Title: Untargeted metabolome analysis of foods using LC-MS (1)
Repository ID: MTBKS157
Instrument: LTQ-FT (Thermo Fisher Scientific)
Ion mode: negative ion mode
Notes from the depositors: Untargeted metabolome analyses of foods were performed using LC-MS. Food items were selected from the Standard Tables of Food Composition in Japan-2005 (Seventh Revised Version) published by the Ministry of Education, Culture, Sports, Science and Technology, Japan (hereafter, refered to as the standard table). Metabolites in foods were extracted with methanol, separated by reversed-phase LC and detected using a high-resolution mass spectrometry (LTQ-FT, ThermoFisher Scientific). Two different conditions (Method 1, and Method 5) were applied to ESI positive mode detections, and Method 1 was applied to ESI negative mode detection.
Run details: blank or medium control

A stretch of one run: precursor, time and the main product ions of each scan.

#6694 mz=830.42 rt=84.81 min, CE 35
strong (>30%): 454.26 499.37 531.09 701.31 743.35 763.76 783.20 788.66 792.36 794.16 809.09 821.40
medium (5-30%): 244.96 420.62 456.32 464.13 470.33 475.46 479.60 492.00 500.05 615.27 733.88 738.30 776.13 784.41 786.43 798.81

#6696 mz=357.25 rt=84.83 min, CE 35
strong (>30%): 339.27
medium (5-30%): 323.28 341.35
weak (<5%): 285.19 299.21

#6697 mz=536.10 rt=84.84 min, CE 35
strong (>30%): 499.46 500.21
medium (5-30%): 215.91 244.11 244.90 257.13 258.04 287.11 342.20 400.13 414.18 433.96 439.30 440.24 446.16 448.04 462.14 468.28 477.17 478.27 482.32 489.30 491.86 493.26 497.31 498.26 517.07 517.96

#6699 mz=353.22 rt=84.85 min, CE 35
strong (>30%): 335.27
medium (5-30%): 259.27 309.29 337.24
weak (<5%): 243.06 317.13 319.41 336.20

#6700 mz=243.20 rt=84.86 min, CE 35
strong (>30%): 197.30 225.13 227.21
medium (5-30%): 167.01 174.97 181.08 183.11 187.35 199.21 207.18 215.14 223.25 225.84 229.26 243.11
weak (<5%): 199.84 200.97 213.39

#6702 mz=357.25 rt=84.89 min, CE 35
strong (>30%): 339.26
medium (5-30%): 285.25 323.32 341.25
weak (<5%): 243.17 271.25

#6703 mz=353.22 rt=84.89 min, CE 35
strong (>30%): 335.19
medium (5-30%): 259.27 309.30 337.32
weak (<5%): 277.43 311.37 336.45

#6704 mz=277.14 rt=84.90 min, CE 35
strong (>30%): 127.02 133.98 233.11
medium (5-30%): 107.03 120.86 135.08 205.17 235.23 249.20 259.12
weak (<5%): 146.78 193.26 257.49 276.92

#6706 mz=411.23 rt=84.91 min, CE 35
strong (>30%): 339.26 367.13 393.46
medium (5-30%): 128.98 240.03 263.21 264.10 301.14 321.26 323.24 338.34 342.60 349.75 351.53 353.33 357.36 365.33 373.50 375.23 376.20 380.15 382.21 388.06 390.62 391.89 392.75 395.06 396.24

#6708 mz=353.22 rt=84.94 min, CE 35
strong (>30%): 335.35
medium (5-30%): 259.35 309.72 336.25 337.22
weak (<5%): 183.00 317.25

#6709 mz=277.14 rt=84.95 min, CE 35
strong (>30%): 127.08 134.03 233.05 259.24
medium (5-30%): 105.15 106.91 121.09 135.04 146.97 195.04 205.10 223.15 235.30 249.15
weak (<5%): 87.06 112.90 193.22 203.22 257.24 261.29

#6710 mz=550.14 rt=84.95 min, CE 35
strong (>30%): 219.82 454.33 514.02
medium (5-30%): 166.75 201.72 305.16 367.23 453.62 459.78 490.12 503.41 507.06 514.74 531.79 533.08
weak (<5%): 162.77 223.88 243.61 323.17 353.26 387.33 403.45 414.99 452.01 469.53 495.38 512.39 518.00
